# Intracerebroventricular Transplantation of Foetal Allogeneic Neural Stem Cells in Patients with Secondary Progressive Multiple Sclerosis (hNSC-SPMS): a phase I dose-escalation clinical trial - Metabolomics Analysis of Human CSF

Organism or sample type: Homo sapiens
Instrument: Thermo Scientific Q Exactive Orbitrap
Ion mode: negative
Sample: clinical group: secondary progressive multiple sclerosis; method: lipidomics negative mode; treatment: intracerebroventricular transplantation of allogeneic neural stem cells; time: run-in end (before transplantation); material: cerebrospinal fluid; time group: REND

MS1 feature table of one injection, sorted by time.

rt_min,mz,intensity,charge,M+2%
4.70,336.9675,2.4e4,-,-
4.70,320.9548,1.8e4,-,-
4.70,167.8336,1.5e4,-,-
4.70,279.0396,1.5e4,-,-
4.70,220.0138,1.3e4,-,-
4.70,347.9741,1.1e4,-,-
4.70,219.9773,9.3e4,-,-
4.70,203.9996,7.3e4,-,-
4.70,344.9995,7.1e4,-,-
4.70,220.9957,5.8e4,-,-
4.70,334.9704,4.4e4,-,-
4.70,329.0221,4.3e4,1,-
4.70,361.9900,3.2e4,-,-
4.70,360.9771,2.4e4,-,-
4.70,393.9629,2.1e4,-,-
4.70,205.9613,1.9e4,-,-
4.70,190.8586,1.9e4,-,-
4.70,501.0270,1.8e4,-,-
4.70,192.9943,1.8e4,-,-
4.70,350.9482,1.8e4,-,-
4.70,346.0121,1.8e4,-,-
4.70,162.9645,1.7e4,-,-
4.70,247.0138,1.7e4,-,-
4.70,330.9839,1.6e4,-,-
4.70,320.9908,1.5e4,-,-
4.70,172.9935,1.4e4,-,-
4.70,212.9476,1.3e4,-,-
4.70,188.9712,1.3e4,-,-
4.70,364.9887,1.2e4,-,-
4.70,377.9674,1.0e4,-,-
4.70,416.9752,7.1e3,-,-
4.71,374.9927,1.0e5,-,-
4.71,237.9923,4.7e4,-,-
4.71,157.0348,4.1e4,-,-
4.71,222.9770,3.0e4,-,-
4.71,174.9918,2.8e4,-,-
4.71,392.9657,2.7e4,-,-
4.71,394.9817,2.4e4,-,-
4.71,425.0406,2.3e4,-,-
4.71,341.1094,1.7e4,-,-
4.71,456.9957,1.6e4,-,-
4.71,258.9844,1.6e4,-,-
4.71,171.0142,1.3e4,-,-
4.71,362.9724,7.8e3,-,-
4.72,238.9898,4.6e4,-,-
4.72,376.9880,4.0e4,-,-
4.72,441.0182,3.7e4,-,-
4.72,379.0041,3.6e4,1,-
4.72,254.9487,2.3e4,-,-
4.72,378.9840,2.3e4,-,-
4.72,377.9858,2.2e4,-,-
4.72,476.9849,1.3e4,-,-
4.72,279.0759,1.3e4,-,-
4.72,232.9979,9.5e3,-,-
4.72,274.9622,8.7e3,-,-
4.72,458.9916,8.5e3,-,-
4.73,269.0134,4.1e4,-,-
4.73,381.0105,4.1e4,-,-
4.73,400.9988,3.7e4,-,-
4.73,303.0227,3.4e4,-,-
4.73,178.9500,3.2e4,-,-
4.73,194.9814,2.7e4,-,-
4.73,284.9910,2.7e4,-,-
4.73,243.9532,1.9e4,-,-
4.73,351.0166,1.8e4,-,-
4.73,286.0008,1.7e4,-,-
4.73,215.0047,1.4e4,-,-
4.73,386.9838,1.4e4,-,-
4.73,366.9943,1.3e4,-,-
4.73,201.3227,1.1e4,-,-
4.73,168.0020,1.1e4,-,-
4.73,352.9332,1.1e4,-,-
4.73,394.9610,1.0e4,-,-
4.73,211.9190,9.3e3,-,-
4.73,176.9495,8.7e3,-,-
4.73,305.0236,7.4e4,-,-
4.73,365.0322,5.7e4,-,-
4.73,316.9792,4.2e4,-,-
4.73,238.9691,3.9e4,-,-
4.73,238.8918,3.4e4,-,-
4.73,318.9942,3.4e4,-,-
4.73,260.9539,2.8e4,-,-
4.73,447.0354,2.8e4,-,-
4.73,325.0172,2.6e4,-,-
4.73,174.9540,2.2e4,-,-
4.73,161.0096,2.2e4,-,-
4.73,271.9410,2.1e4,-,-
4.73,463.0127,2.0e4,-,-
4.73,260.8740,2.0e4,-,-
4.73,317.9767,1.8e4,-,-
4.73,172.9572,1.7e4,-,-
4.73,127.0001,1.6e4,-,-
4.73,190.9855,1.6e4,-,-
4.73,243.0138,1.6e4,-,-
4.73,291.0080,1.5e4,-,-
4.73,220.9604,1.4e4,-,-
4.73,229.9296,1.4e4,-,-
4.73,196.9940,1.3e4,-,-
4.73,237.9502,1.2e4,-,-
4.73,373.0108,1.2e4,-,-
4.73,240.9687,1.0e4,-,-
4.73,227.1288,7.7e3,-,-
4.74,141.0523,4.1e4,-,-
4.74,200.9447,3.5e4,-,-
4.74,398.9822,2.5e4,-,-
4.74,407.0205,1.8e4,-,-
4.75,156.9801,1.5e4,-,-
4.75,259.1219,1.2e4,-,-
4.75,223.1198,1.2e4,-,-
4.75,160.0971,9.7e3,-,-
4.75,238.1449,9.0e3,-,-
4.75,204.1236,8.0e3,-,-
4.76,159.9747,3.7e4,-,-
4.76,286.1665,3.2e4,-,-
4.76,222.6791,2.0e4,-,-
4.76,284.1703,1.7e4,-,-
4.76,272.1507,1.3e4,-,-
4.76,596.1224,1.2e4,-,-
4.76,249.1246,1.2e4,-,-
4.76,240.1607,1.1e4,-,-
4.76,313.1774,9.7e3,-,-
4.76,198.1243,9.6e3,-,-
4.76,159.9780,9.5e3,-,-
4.76,505.0514,9.3e3,-,-
4.76,246.1249,8.5e3,-,-
4.76,277.1561,8.5e3,-,-
4.76,224.1482,8.1e3,-,-
4.76,327.1930,7.9e3,-,-
4.76,297.1822,7.9e3,-,-
4.76,187.1082,7.6e3,-,-
4.76,143.0815,7.0e3,-,-
4.76,131.0702,6.9e3,-,-
4.76,145.0859,6.6e3,-,-
4.76,179.1183,6.3e3,-,-
4.77,160.9730,9.9e3,-,-
4.77,201.1128,7.9e3,-,-
4.77,215.1287,7.6e3,-,-
4.77,543.1197,1.2e4,-,-
4.77,427.0189,1.0e4,-,-
4.77,187.1334,8.8e3,-,-
4.78,243.0534,9.7e3,-,-
4.78,232.0615,8.1e3,-,-
4.78,520.1044,7.6e3,-,-
4.78,238.1560,7.5e3,-,-
4.79,411.0243,1.2e4,-,-
4.79,227.0289,9.2e3,-,-
4.79,317.0727,8.2e3,-,-
4.79,208.0975,7.5e3,-,-
4.79,314.9689,7.1e3,-,-
4.79,213.1131,6.7e3,-,-
4.79,300.1822,6.6e3,-,-
4.79,431.0870,6.3e3,-,-
4.80,581.1045,2.8e4,-,-
4.80,247.0178,1.8e4,-,-
4.80,345.0159,1.7e4,-,-
4.80,597.1000,1.2e4,-,-
4.80,331.9594,9.3e3,-,-
4.80,438.8217,8.6e3,-,-
4.80,225.1495,6.1e3,-,-
4.80,410.9874,2.0e4,-,-
4.80,747.1378,1.1e4,-,-
4.80,254.1398,8.7e3,-,-
4.80,655.1595,8.3e3,-,-
4.80,803.1606,8.2e3,-,-
4.80,449.0621,8.1e3,-,-
4.80,612.1340,7.4e3,-,-
4.80,159.9446,5.8e3,-,-
4.81,299.0511,9.9e3,-,-
4.81,352.9822,9.9e3,-,-
4.81,491.0904,9.2e3,-,-
4.82,671.1000,6.7e4,1,43
4.82,417.3228,3.2e4,1,-
4.82,449.0437,3.0e4,1,24
4.82,595.1010,2.7e4,-,-
4.82,390.2948,1.9e4,-,-
4.82,387.0977,1.8e4,-,-
4.82,582.1049,1.5e4,1,-
4.82,431.0330,1.1e4,-,-
4.82,507.0853,1.1e4,-,-
4.82,492.9912,8.6e3,-,-
4.82,361.2600,8.5e3,-,-
4.82,729.1788,8.2e3,-,-
4.82,285.2711,7.4e3,-,-
4.82,581.1411,6.9e3,-,-
4.82,450.9802,6.9e3,-,-
4.82,300.0439,1.5e4,-,-
4.82,433.1211,1.0e4,-,-
4.82,376.9069,1.0e4,-,-
4.82,254.2207,6.8e3,-,-
4.83,669.1203,1.1e4,-,-
4.83,299.2593,9.0e3,-,-
4.83,448.0828,7.1e3,-,-
4.83,301.0060,6.2e3,-,-
4.84,389.2913,7.6e4,-,-
4.84,223.3760,2.6e4,-,-
4.84,611.1332,1.5e4,-,-
4.84,449.0986,1.4e4,-,-
4.84,239.4459,1.0e4,-,-
4.84,216.1139,7.4e3,-,-
4.84,287.0103,6.5e3,-,-
